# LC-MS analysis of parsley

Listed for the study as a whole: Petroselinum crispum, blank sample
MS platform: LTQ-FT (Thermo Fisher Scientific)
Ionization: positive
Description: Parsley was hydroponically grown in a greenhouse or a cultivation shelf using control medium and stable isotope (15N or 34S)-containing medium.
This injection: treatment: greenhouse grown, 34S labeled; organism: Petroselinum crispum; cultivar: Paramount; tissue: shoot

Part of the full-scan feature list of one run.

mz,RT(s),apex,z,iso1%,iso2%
629.3705,6157,3.0e4,1,31,-
470.2642,6157,2.4e4,-,-,-
650.0373,6159,2.7e4,-,-,-
613.9220,6159,2.5e4,-,-,-
480.4457,6161,2.5e4,-,-,-
607.2568,6163,8.5e4,1,35,-
352.3216,6163,3.4e4,1,21,-
749.4261,6165,3.9e4,1,40,-
733.4526,6165,3.7e4,1,42,-
602.4347,6165,3.1e4,-,-,-
708.5135,6165,3.1e4,1,53,-
970.6153,6165,2.6e4,1,75,-
866.5450,6166,7.4e4,-,-,-
778.5126,6168,4.6e4,1,30,-
526.2069,6168,4.6e4,-,-,-
480.4499,6168,3.0e4,-,-,-
1381.2217,6168,2.7e4,-,-,-
736.6751,6168,2.7e4,-,-,-
942.5716,6171,3.0e4,1,47,-
588.3794,6172,1.2e5,1,16,-
573.3436,6172,5.5e4,-,-,-
443.2502,6172,5.0e4,1,23,-
585.3434,6172,4.2e4,-,-,-
581.6021,6172,3.5e4,-,-,-
553.2170,6172,3.4e4,1,14,-
650.0239,6172,3.2e4,-,-,-
613.8987,6172,3.0e4,-,-,-
536.3119,6172,2.9e4,-,-,-
599.3592,6172,2.9e4,1,30,-
736.6894,6172,2.5e4,-,-,-
690.6487,6172,2.4e4,-,-,-
532.2896,6174,1.0e5,1,47,30
533.3304,6174,5.2e4,1,16,-
535.3105,6174,4.3e4,-,-,-
616.3553,6174,2.9e4,-,-,-
532.3383,6174,2.3e4,1,29,37
740.4966,6179,6.2e4,1,42,-
621.3697,6181,4.2e4,1,23,-
491.3064,6181,2.3e4,1,27,-
1003.6099,6183,1.1e5,1,62,21
536.3744,6183,9.4e4,1,33,7
473.3058,6183,6.5e4,1,28,-
998.6546,6183,2.6e4,1,56,-
898.5442,6185,5.1e4,1,48,18
581.6235,6186,2.4e4,-,-,-
526.2315,6186,2.4e4,-,-,-
650.0492,6186,2.4e4,-,-,-
822.5393,6188,8.1e4,1,48,-
581.6033,6188,3.1e4,-,-,-
827.4950,6188,2.3e4,1,48,-
494.2436,6189,8.6e4,-,-,-
488.2984,6189,7.2e4,1,28,64
503.3037,6189,6.0e4,-,-,-
382.2149,6189,2.7e4,-,-,-
491.2848,6189,2.5e4,1,31,-
480.4560,6189,2.3e4,-,-,-
489.2849,6191,1.1e5,-,-,-
544.3530,6191,9.4e4,1,16,-
510.2173,6191,4.8e4,-,-,-
529.3171,6191,3.6e4,-,-,-
493.2349,6191,3.3e4,-,-,-
650.0275,6191,2.6e4,-,-,-
613.9157,6191,2.4e4,-,-,-
488.3004,6193,8.0e4,1,5,57
517.3191,6193,5.0e4,-,-,-
502.2949,6193,4.0e4,-,-,-
399.2236,6193,3.7e4,-,-,-
572.3325,6193,3.1e4,-,-,-
516.3099,6193,2.7e4,-,-,-
581.5799,6194,3.0e4,-,-,-
526.1925,6194,2.9e4,-,-,-
563.2668,6198,6.1e4,1,37,-
854.5175,6198,5.2e4,1,54,13
796.5221,6202,2.4e4,1,47,-
581.6100,6206,3.1e4,-,-,-
1255.8223,6208,3.6e4,1,99,31
526.2255,6208,3.1e4,-,-,-
617.4042,6209,6.7e4,1,41,8
526.1987,6209,3.1e4,-,-,-
613.8961,6209,2.4e4,-,-,-
205.1953,6211,2.9e4,1,17,-
650.0283,6211,2.6e4,-,-,-
810.4910,6213,5.4e4,1,38,-
782.5443,6213,4.7e4,1,47,12
500.3269,6213,3.2e4,-,-,-
480.4591,6213,2.3e4,-,-,-
445.2631,6215,1.0e5,1,20,10
458.2794,6215,1.0e5,1,17,10
472.2951,6215,9.6e4,1,12,11
514.3059,6215,8.8e4,1,15,12
600.4272,6215,4.5e4,-,-,-
337.1866,6215,2.6e4,-,-,-
613.9174,6215,2.3e4,-,-,-
600.3809,6217,3.6e4,-,-,-
631.4013,6217,2.8e4,1,38,-
480.4525,6217,2.3e4,-,-,-
526.2091,6223,3.2e4,-,-,-
780.5282,6227,6.2e4,1,41,-
746.5231,6227,3.8e4,1,56,-
766.4650,6229,4.0e4,1,35,-
581.5759,6229,2.7e4,-,-,-
526.1893,6229,2.6e4,-,-,-
649.9940,6229,2.4e4,-,-,-
581.5885,6231,3.1e4,-,-,-
436.2936,6233,4.4e4,1,18,-
822.5392,6233,4.1e4,1,45,13
649.4118,6233,3.6e4,-,-,-
661.4120,6235,5.0e4,1,47,-
650.0181,6235,3.0e4,-,-,-
613.9070,6235,2.6e4,-,-,-
602.4294,6237,8.9e4,1,22,-
650.0071,6237,2.5e4,-,-,-
599.3766,6239,1.1e5,1,44,23
597.3956,6239,2.3e4,-,-,-
633.4170,6242,3.6e4,1,53,-
722.4379,6244,2.6e4,1,34,-
645.4169,6246,3.6e4,-,-,-
931.5418,6253,7.0e4,1,48,-
947.5163,6253,6.1e4,1,46,-
459.3263,6255,2.5e4,1,37,-
996.6295,6261,3.3e4,-,-,-
522.3583,6261,2.4e4,-,-,-
1010.6450,6263,3.3e4,1,46,-
606.4167,6265,5.0e4,1,48,-
393.2428,6265,2.9e4,1,27,-
487.3215,6267,7.2e4,1,29,-
563.3857,6267,6.5e4,1,39,9
1047.6163,6267,5.0e4,1,69,21
592.4011,6267,4.9e4,1,33,-
411.2536,6267,4.5e4,1,38,-
522.3592,6267,3.1e4,1,34,-
581.6109,6273,2.5e4,-,-,-
526.2208,6273,2.4e4,-,-,-
435.2900,6275,4.6e4,-,-,-
565.4053,6277,4.0e4,1,41,-
584.4184,6279,6.5e4,-,-,-
601.4288,6279,3.0e4,1,59,15
601.4226,6285,5.3e4,-,-,-
827.4729,6290,4.7e4,1,50,11
811.4980,6292,8.0e4,1,46,11
924.2725,6292,3.4e4,1,78,-
789.5167,6292,2.9e4,1,42,14
282.2793,6294,3.7e4,1,18,-
963.6836,6296,3.1e4,-,-,-
538.3901,6296,2.5e4,-,-,-
354.3186,6308,4.2e4,-,-,-
565.1553,6310,6.2e4,1,27,-
651.1556,6310,2.5e4,1,29,-
